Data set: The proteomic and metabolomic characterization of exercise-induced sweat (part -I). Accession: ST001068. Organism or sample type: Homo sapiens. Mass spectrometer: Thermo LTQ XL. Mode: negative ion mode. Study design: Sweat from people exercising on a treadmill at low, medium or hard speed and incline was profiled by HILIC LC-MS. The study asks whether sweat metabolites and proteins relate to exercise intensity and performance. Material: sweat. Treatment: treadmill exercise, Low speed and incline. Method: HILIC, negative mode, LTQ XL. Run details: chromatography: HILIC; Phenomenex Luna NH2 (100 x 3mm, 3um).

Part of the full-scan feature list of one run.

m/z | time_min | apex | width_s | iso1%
175.025 | 1.74 | 3.3e5 | 3 | -
257.070 | 1.75 | 4.6e4 | 16 | -
186.813 | 1.75 | 2.9e4 | 3 | -
157.014 | 1.76 | 3.0e4 | 3 | -
247.042 | 1.80 | 4.1e4 | 4 | -
128.036 | 1.80 | 2.8e4 | 3 | -
186.802 | 1.81 | 3.2e4 | 2 | -
249.038 | 1.82 | 2.4e4 | 2 | -
115.041 | 1.86 | 2.1e4 | 3 | -
128.960 | 1.87 | 5.5e4 | 5 | -
190.073 | 1.89 | 3.3e4 | 2 | -
186.809 | 1.89 | 3.2e4 | 2 | -
186.796 | 1.91 | 2.4e4 | 2 | -
128.036 | 1.92 | 2.0e4 | 1 | -
187.043 | 1.93 | 4.7e4 | 2 | -
247.041 | 1.94 | 4.3e4 | 12 | -
146.046 | 1.95 | 3.1e4 | 5 | -
115.040 | 2.01 | 2.6e4 | 1 | -
129.056 | 2.01 | 4.7e4 | 19 | -
145.015 | 2.05 | 8.6e4 | 4 | -
105.020 | 2.07 | 3.9e4 | 4 | -
186.815 | 2.13 | 2.9e4 | 2 | -
186.809 | 2.20 | 2.5e4 | 2 | -
137.010 | 2.23 | 2.4e4 | 3 | -
128.960 | 2.24 | 3.9e4 | 13 | -
129.056 | 2.24 | 3.5e4 | 2 | -
124.008 | 2.28 | 1.1e5 | 6 | -
176.057 | 2.30 | 3.5e4 | 2 | -
247.041 | 2.32 | 3.8e4 | 4 | -
193.055 | 2.37 | 2.4e4 | 2 | -
247.041 | 2.42 | 3.6e4 | 3 | -
146.046 | 2.42 | 6.8e4 | 5 | -
186.807 | 2.43 | 3.2e4 | 2 | -
186.799 | 2.45 | 3.5e4 | 3 | -
247.042 | 2.48 | 3.2e4 | 5 | -
129.056 | 2.50 | 3.6e4 | 22 | -
186.816 | 2.51 | 2.7e4 | 2 | -
193.054 | 2.53 | 3.0e4 | 3 | -
128.960 | 2.54 | 2.9e4 | 6 | -
186.812 | 2.56 | 2.3e4 | 2 | -
144.993 | 2.56 | 2.1e4 | 3 | -
186.794 | 2.61 | 2.3e4 | 1 | -
167.022 | 2.62 | 1.0e5 | 5 | -
193.054 | 2.63 | 2.3e4 | 3 | -
186.810 | 2.66 | 3.1e4 | 4 | -
128.960 | 2.68 | 4.4e4 | 18 | -
137.010 | 2.70 | 2.3e4 | 2 | -
186.805 | 2.80 | 3.0e4 | 1 | -
129.056 | 2.83 | 3.1e4 | 9 | -
247.042 | 2.86 | 1.1e5 | 5 | -
257.070 | 2.86 | 7.3e4 | 5 | -
249.039 | 2.86 | 5.1e4 | 4 | -
186.810 | 2.86 | 4.0e4 | 2 | -
193.054 | 2.87 | 3.9e4 | 5 | -
174.100 | 2.91 | 3.7e4 | 2 | -
133.015 | 2.91 | 2.8e4 | 4 | -
164.013 | 2.92 | 9.5e4 | 11 | -
340.108 | 2.93 | 8.1e4 | 13 | -
196.023 | 2.94 | 7.1e4 | 8 | -
130.040 | 2.95 | 8.7e4 | 5 | -
279.060 | 2.96 | 1.1e5 | 6 | -
257.079 | 2.96 | 8.4e5 | 5 | 10
134.050 | 2.96 | 7.8e4 | 4 | -
128.058 | 2.98 | 3.7e4 | 3 | -
100.961 | 2.99 | 5.1e4 | 21 | -
128.036 | 3.01 | 1.8e7 | 6 | 5
174.041 | 3.01 | 7.1e5 | 6 | 8
133.015 | 3.03 | 3.4e4 | 3 | -
249.037 | 3.07 | 3.9e4 | 2 | -
144.993 | 3.09 | 2.7e4 | 3 | -
249.039 | 3.11 | 3.5e4 | 5 | -
247.042 | 3.11 | 9.6e4 | 6 | -
193.054 | 3.12 | 4.2e4 | 4 | -
129.056 | 3.14 | 3.5e4 | 5 | -
128.960 | 3.15 | 2.9e4 | 7 | -
193.054 | 3.22 | 2.5e4 | 1 | -
247.040 | 3.25 | 2.7e4 | 3 | -
193.055 | 3.27 | 3.0e4 | 2 | -
174.042 | 3.28 | 3.4e4 | 1 | -
247.042 | 3.33 | 2.5e4 | 2 | -
129.039 | 3.39 | 2.5e4 | 2 | -
128.960 | 3.41 | 3.5e4 | 15 | -
154.058 | 3.43 | 9.0e4 | 7 | -
257.070 | 3.46 | 9.8e4 | 10 | -
193.054 | 3.47 | 5.6e4 | 10 | -
247.042 | 3.49 | 7.5e4 | 9 | -
186.804 | 3.53 | 3.0e4 | 2 | -
115.041 | 3.58 | 1.8e4 | 3 | -
186.806 | 3.58 | 2.8e4 | 2 | -
186.802 | 3.71 | 2.6e4 | 2 | -
193.054 | 3.72 | 5.3e4 | 5 | -
129.056 | 3.74 | 4.6e4 | 11 | -
137.036 | 3.79 | 5.1e4 | 5 | -
118.931 | 3.85 | 3.3e4 | 7 | -
214.921 | 3.85 | 3.8e4 | 2 | -
298.881 | 3.86 | 2.8e4 | 1 | -
172.986 | 3.86 | 2.5e4 | 3 | -
380.847 | 3.88 | 4.2e4 | 4 | -
380.844 | 3.89 | 6.2e4 | 12 | -
298.883 | 3.90 | 3.2e4 | 1 | -
137.010 | 3.90 | 2.4e4 | 2 | -
172.986 | 3.92 | 2.7e4 | 2 | -
130.958 | 3.94 | 3.0e5 | 25 | -
118.932 | 3.94 | 3.2e4 | 4 | -
129.963 | 3.95 | 1.0e5 | 21 | -
137.010 | 3.96 | 2.3e4 | 1 | -
172.986 | 4.00 | 2.6e4 | 2 | -
186.819 | 4.02 | 2.7e4 | 4 | -
214.919 | 4.03 | 4.8e4 | 18 | -
186.800 | 4.03 | 2.8e4 | 2 | -
128.960 | 4.03 | 3.8e6 | 25 | -
212.922 | 4.03 | 3.3e5 | 22 | -
296.883 | 4.03 | 1.7e5 | 18 | -
118.931 | 4.05 | 3.3e4 | 3 | -
137.037 | 4.08 | 3.3e4 | 2 | -
380.845 | 4.08 | 4.9e4 | 3 | -
186.795 | 4.09 | 3.5e4 | 2 | -
118.931 | 4.12 | 2.5e4 | 3 | -
380.846 | 4.15 | 4.4e4 | 3 | -
129.056 | 4.16 | 3.9e4 | 12 | -
274.056 | 4.24 | 6.6e4 | 7 | -
264.030 | 4.26 | 2.5e4 | 2 | -
186.801 | 4.27 | 2.9e4 | 3 | -
186.790 | 4.32 | 1.9e4 | 1 | -
137.037 | 4.35 | 2.2e4 | 2 | -
257.070 | 4.36 | 2.9e4 | 1 | -
257.070 | 4.39 | 4.0e4 | 2 | -
257.071 | 4.43 | 4.1e4 | 2 | -
137.010 | 4.50 | 3.4e4 | 3 | -
257.070 | 4.57 | 3.0e4 | 3 | -
102.957 | 4.63 | 3.2e4 | 5 | -
112.986 | 4.66 | 1.3e7 | 17 | 2
316.949 | 4.68 | 6.0e5 | 14 | -
180.974 | 4.68 | 1.9e6 | 16 | -
248.961 | 4.68 | 1.2e6 | 15 | 7
114.990 | 4.69 | 1.1e5 | 16 | -
384.936 | 4.72 | 2.9e5 | 13 | -
102.957 | 4.72 | 3.9e4 | 2 | -
157.012 | 4.72 | 1.0e5 | 12 | -
520.911 | 4.73 | 1.2e5 | 11 | -
452.923 | 4.74 | 2.0e5 | 12 | -
181.977 | 4.74 | 8.4e4 | 12 | -
102.957 | 4.75 | 3.2e4 | 1 | -
249.964 | 4.78 | 6.2e4 | 5 | -
112.973 | 4.80 | 5.5e4 | 4 | -
128.036 | 4.92 | 2.3e4 | 4 | -
186.814 | 5.00 | 2.9e4 | 3 | -
128.960 | 5.03 | 1.3e5 | 32 | -
129.056 | 5.04 | 3.2e4 | 14 | -
186.783 | 5.09 | 2.3e4 | 1 | -
129.056 | 5.14 | 3.2e4 | 2 | -
186.799 | 5.16 | 3.2e4 | 1 | -
186.801 | 5.22 | 2.7e4 | 2 | -
128.036 | 5.25 | 2.6e4 | 2 | -
186.804 | 5.30 | 3.0e4 | 2 | -
248.961 | 5.34 | 2.6e4 | 4 | -
257.071 | 5.36 | 3.2e4 | 5 | -
121.030 | 5.36 | 2.3e4 | 4 | -
248.961 | 5.39 | 3.1e4 | 3 | -
129.056 | 5.41 | 3.9e4 | 7 | -
113.989 | 5.41 | 3.4e4 | 2 | -
128.036 | 5.42 | 3.8e4 | 2 | -
186.814 | 5.44 | 2.9e4 | 3 | -
129.056 | 5.45 | 3.5e4 | 13 | -
137.010 | 5.46 | 2.3e4 | 1 | -
186.812 | 5.48 | 2.7e4 | 2 | -
193.054 | 5.48 | 5.5e4 | 5 | -
257.070 | 5.49 | 9.4e4 | 5 | -
248.960 | 5.50 | 3.1e4 | 7 | -
118.051 | 5.52 | 1.6e5 | 21 | -
128.036 | 5.52 | 4.4e4 | 6 | -
123.062 | 5.53 | 1.2e5 | 19 | -
186.816 | 5.55 | 2.4e4 | 1 | -
137.036 | 5.56 | 2.1e4 | 2 | -
113.990 | 5.58 | 2.4e4 | 1 | -
186.800 | 5.58 | 2.7e4 | 2 | -
166.016 | 5.60 | 2.3e4 | 4 | -
186.802 | 5.62 | 2.7e4 | 2 | -
113.990 | 5.67 | 2.0e4 | 2 | -
180.974 | 5.68 | 3.9e4 | 4 | -
128.036 | 5.69 | 3.4e4 | 3 | -
248.959 | 5.71 | 2.5e4 | 1 | -
128.036 | 5.74 | 2.9e4 | 9 | -
121.030 | 5.75 | 2.9e4 | 4 | -
186.803 | 5.76 | 3.0e4 | 3 | -
257.070 | 5.77 | 3.6e4 | 9 | -
172.023 | 5.79 | 1.6e5 | 5 | -
231.060 | 5.80 | 6.1e4 | 5 | -
150.041 | 5.80 | 3.1e4 | 3 | -
105.039 | 5.81 | 6.5e4 | 4 | -
104.036 | 5.82 | 1.9e6 | 6 | -
108.043 | 5.82 | 2.7e5 | 6 | -
137.010 | 5.82 | 2.5e4 | 2 | -
131.047 | 5.83 | 1.4e5 | 3 | -
145.062 | 5.87 | 2.6e4 | 2 | -
121.030 | 5.87 | 2.3e4 | 2 | -
257.070 | 5.94 | 7.2e4 | 4 | -
121.030 | 5.95 | 2.8e4 | 2 | -
180.974 | 5.98 | 3.0e4 | 6 | -
166.015 | 6.04 | 2.8e4 | 2 | -
180.973 | 6.05 | 2.9e4 | 3 | -
129.056 | 6.10 | 3.9e4 | 28 | -
186.781 | 6.12 | 2.3e4 | 2 | -
121.030 | 6.12 | 4.1e4 | 10 | -
180.973 | 6.13 | 2.6e4 | 6 | -
186.806 | 6.16 | 2.6e4 | 2 | -
128.036 | 6.18 | 2.0e4 | 2 | -
166.014 | 6.19 | 3.0e4 | 3 | -
121.030 | 6.24 | 2.9e4 | 2 | -
174.041 | 6.25 | 4.9e4 | 3 | -
129.056 | 6.28 | 4.1e4 | 10 | -
186.797 | 6.29 | 2.8e4 | 2 | -
166.015 | 6.29 | 2.6e4 | 3 | -
220.094 | 6.33 | 5.3e4 | 3 | -
131.083 | 6.33 | 1.0e5 | 2 | -
174.089 | 6.34 | 1.1e6 | 3 | 8
349.184 | 6.34 | 7.1e4 | 2 | -
242.077 | 6.34 | 4.1e4 | 3 | -
123.062 | 6.35 | 2.5e4 | 5 | -
121.030 | 6.35 | 3.2e4 | 5 | -
129.056 | 6.41 | 4.0e4 | 12 | -
175.072 | 6.42 | 4.4e4 | 2 | -
166.014 | 6.45 | 2.3e4 | 3 | -
151.057 | 6.47 | 8.8e4 | 2 | -
152.060 | 6.47 | 2.2e6 | 2 | -
146.046 | 6.47 | 1.9e6 | 2 | 6
128.036 | 6.47 | 1.6e5 | 2 | -
134.050 | 6.47 | 1.3e5 | 2 | -
191.020 | 6.47 | 6.7e4 | 2 | -
220.048 | 6.47 | 3.8e4 | 1 | -
321.096 | 6.47 | 2.8e4 | 1 | -
186.788 | 6.47 | 2.1e4 | 2 | -
214.033 | 6.47 | 2.9e4 | 2 | -
222.051 | 6.54 | 3.7e4 | 2 | -
154.063 | 6.54 | 9.7e5 | 4 | 8
162.071 | 6.54 | 3.4e4 | 1 | -
309.131 | 6.55 | 4.3e4 | 1 | -
318.145 | 6.57 | 3.2e4 | 3 | -
163.074 | 6.58 | 6.1e5 | 4 | -
136.038 | 6.61 | 5.2e4 | 2 | -
137.041 | 6.61 | 1.6e6 | 2 | -
132.031 | 6.61 | 9.1e5 | 3 | 4
123.062 | 6.63 | 2.2e4 | 2 | -
118.051 | 6.66 | 4.8e4 | 15 | -
161.057 | 6.66 | 5.9e4 | 2 | -
131.047 | 6.67 | 3.6e4 | 2 | -
109.041 | 6.68 | 1.9e4 | 1 | -
186.802 | 6.72 | 3.1e4 | 2 | -
129.056 | 6.72 | 5.1e4 | 18 | -
123.062 | 6.73 | 3.3e4 | 6 | -
194.928 | 6.74 | 6.0e5 | 2 | -
164.948 | 6.74 | 3.3e4 | 1 | -
196.924 | 6.74 | 5.6e4 | 2 | -
128.036 | 6.82 | 2.3e4 | 5 | -
121.030 | 6.82 | 3.1e4 | 8 | -
203.068 | 6.83 | 2.8e4 | 1 | -
186.805 | 6.87 | 3.0e4 | 1 | -
118.052 | 6.88 | 4.7e4 | 3 | -
166.016 | 6.89 | 3.1e4 | 2 | -
186.792 | 6.89 | 2.6e4 | 2 | -
186.791 | 6.94 | 2.2e4 | 2 | -
118.051 | 6.95 | 3.7e4 | 2 | -
121.030 | 6.98 | 3.1e4 | 3 | -
118.052 | 7.00 | 3.1e4 | 2 | -
137.010 | 7.08 | 2.7e4 | 3 | -
129.056 | 7.09 | 3.7e4 | 34 | -
121.030 | 7.09 | 3.5e4 | 6 | -
186.811 | 7.09 | 3.3e4 | 1 | -
166.015 | 7.12 | 2.8e4 | 4 | -
118.051 | 7.14 | 3.0e4 | 3 | -
166.016 | 7.18 | 3.2e4 | 1 | -
173.105 | 7.22 | 1.0e6 | 3 | 5
183.113 | 7.22 | 8.3e5 | 2 | -
219.110 | 7.22 | 3.7e5 | 3 | -
229.119 | 7.22 | 3.5e5 | 3 | -
247.031 | 7.23 | 3.3e5 | 3 | -
121.030 | 7.24 | 3.1e4 | 4 | -
186.804 | 7.28 | 2.7e4 | 1 | -
166.015 | 7.28 | 3.7e4 | 1 | -
225.100 | 7.29 | 3.9e4 | 2 | -
135.030 | 7.30 | 4.3e4 | 17 | -
186.802 | 7.32 | 2.9e4 | 2 | -
154.063 | 7.35 | 2.7e4 | 2 | -
186.807 | 7.36 | 2.3e4 | 2 | -
241.094 | 7.39 | 3.4e4 | 3 | -
135.031 | 7.42 | 4.3e4 | 22 | -
283.106 | 7.44 | 8.9e4 | 3 | -
154.063 | 7.44 | 2.7e4 | 3 | -
186.795 | 7.46 | 2.2e4 | 1 | -
128.960 | 7.50 | 5.3e4 | 11 | -
137.010 | 7.51 | 2.0e4 | 2 | -
211.084 | 7.53 | 3.9e4 | 2 | -
107.025 | 7.58 | 2.0e4 | 2 | -
121.030 | 7.62 | 3.8e4 | 10 | -
166.015 | 7.73 | 2.0e4 | 2 | -
135.030 | 7.84 | 2.9e4 | 5 | -
109.042 | 7.96 | 2.7e4 | 2 | -
118.052 | 7.96 | 2.5e4 | 2 | -
186.815 | 7.99 | 3.1e4 | 2 | -
118.052 | 8.00 | 2.2e4 | 2 | -
186.806 | 8.08 | 2.9e4 | 4 | -
109.041 | 8.11 | 2.5e4 | 3 | -
129.056 | 8.15 | 4.2e4 | 3 | -
136.052 | 8.19 | 1.9e4 | 2 | -
158.979 | 8.20 | 2.1e5 | 8 | 13
114.989 | 8.22 | 2.8e4 | 5 | -
160.976 | 8.22 | 2.9e4 | 5 | -
159.980 | 8.26 | 2.2e4 | 2 | -
129.056 | 8.27 | 3.5e4 | 16 | -
186.812 | 8.32 | 2.7e4 | 1 | -
186.801 | 8.38 | 2.6e4 | 2 | -
135.030 | 8.44 | 4.0e4 | 7 | -
186.782 | 8.55 | 2.1e4 | 2 | -
109.041 | 8.57 | 2.6e4 | 4 | -
121.030 | 8.60 | 3.6e4 | 30 | -
109.041 | 8.62 | 3.2e4 | 10 | -
136.053 | 8.65 | 3.2e4 | 3 | -
186.783 | 8.66 | 2.0e4 | 1 | -
129.056 | 8.69 | 4.5e4 | 15 | -
134.037 | 8.73 | 2.3e4 | 2 | -
186.791 | 8.74 | 2.6e4 | 2 | -
166.015 | 8.78 | 2.1e4 | 4 | -
186.813 | 8.79 | 2.4e4 | 2 | -
136.053 | 8.79 | 2.1e4 | 3 | -
158.978 | 8.81 | 2.6e4 | 2 | -
186.791 | 8.88 | 2.3e4 | 3 | -
136.052 | 8.89 | 1.9e4 | 1 | -
109.041 | 8.90 | 2.5e4 | 8 | -
107.045 | 8.92 | 2.3e4 | 1 | -
186.805 | 8.96 | 2.2e4 | 4 | -
109.041 | 9.00 | 2.7e4 | 6 | -
136.052 | 9.12 | 1.9e4 | 2 | -
107.045 | 9.15 | 2.2e4 | 1 | -
186.820 | 9.16 | 1.9e4 | 3 | -
136.052 | 9.18 | 2.6e4 | 7 | -
109.041 | 9.24 | 3.1e4 | 2 | -
166.014 | 9.25 | 2.1e4 | 3 | -
186.795 | 9.27 | 2.7e4 | 1 | -
109.041 | 9.29 | 2.5e4 | 2 | -
134.036 | 9.33 | 1.8e4 | 3 | -
136.052 | 9.33 | 2.7e4 | 4 | -
166.015 | 9.36 | 2.4e4 | 8 | -
107.025 | 9.39 | 2.0e4 | 2 | -
134.037 | 9.41 | 2.6e4 | 3 | -
186.811 | 9.43 | 2.4e4 | 3 | -
135.031 | 9.45 | 3.0e4 | 25 | -
100.961 | 9.46 | 2.4e4 | 2 | -
136.052 | 9.48 | 2.7e4 | 5 | -
186.810 | 9.51 | 2.6e4 | 3 | -
136.052 | 9.52 | 2.8e4 | 3 | -
134.036 | 9.52 | 1.8e4 | 4 | -
166.015 | 9.56 | 2.4e4 | 8 | -
186.791 | 9.56 | 2.4e4 | 2 | -
109.041 | 9.56 | 3.5e4 | 13 | -
107.045 | 9.62 | 2.7e4 | 4 | -
186.812 | 9.63 | 1.8e4 | 2 | -
115.040 | 9.63 | 1.8e4 | 2 | -
134.037 | 9.70 | 2.6e4 | 2 | -
109.041 | 9.70 | 3.4e4 | 9 | -
166.015 | 9.71 | 1.9e4 | 2 | -
107.026 | 9.72 | 2.7e4 | 2 | -
186.805 | 9.75 | 2.7e4 | 1 | -
107.026 | 9.76 | 2.3e4 | 2 | -
107.045 | 9.79 | 2.5e4 | 2 | -
186.803 | 9.81 | 2.7e4 | 2 | -
136.052 | 9.82 | 3.3e4 | 6 | -
135.031 | 9.82 | 3.0e4 | 12 | -
107.045 | 9.82 | 2.2e4 | 2 | -
134.036 | 9.85 | 2.1e4 | 5 | -
107.026 | 9.86 | 3.2e4 | 4 | -
166.015 | 9.86 | 1.8e4 | 3 | -
107.026 | 9.96 | 2.1e4 | 2 | -
107.045 | 9.99 | 2.6e4 | 4 | -
134.036 | 9.99 | 2.1e4 | 3 | -
135.031 | 10.00 | 2.5e4 | 1 | -
136.052 | 10.01 | 2.5e4 | 11 | -
107.026 | 10.04 | 2.6e4 | 5 | -
107.045 | 10.07 | 2.7e4 | 4 | -
135.030 | 10.08 | 3.4e4 | 7 | -
166.015 | 10.09 | 2.2e4 | 1 | -
107.025 | 10.21 | 2.9e4 | 3 | -
145.052 | 10.21 | 2.5e4 | 1 | -
134.037 | 10.21 | 1.8e4 | 2 | -
104.036 | 10.23 | 3.8e4 | 4 | -
129.056 | 10.28 | 3.3e4 | 36 | -
166.015 | 10.29 | 2.0e4 | 2 | -
104.036 | 10.32 | 2.6e4 | 6 | -
166.016 | 10.35 | 2.5e4 | 2 | -
122.037 | 10.35 | 2.2e4 | 3 | -
134.037 | 10.36 | 2.1e4 | 3 | -
120.057 | 10.36 | 1.9e4 | 3 | -
114.020 | 10.38 | 3.0e4 | 3 | -
186.799 | 10.38 | 2.3e4 | 3 | -
111.021 | 10.41 | 1.9e4 | 2 | -
120.057 | 10.45 | 2.6e4 | 1 | -
104.036 | 10.45 | 2.6e4 | 1 | -
186.810 | 10.45 | 2.2e4 | 4 | -
134.037 | 10.46 | 2.9e4 | 8 | -
122.037 | 10.47 | 2.4e4 | 3 | -
166.015 | 10.47 | 2.0e4 | 3 | -
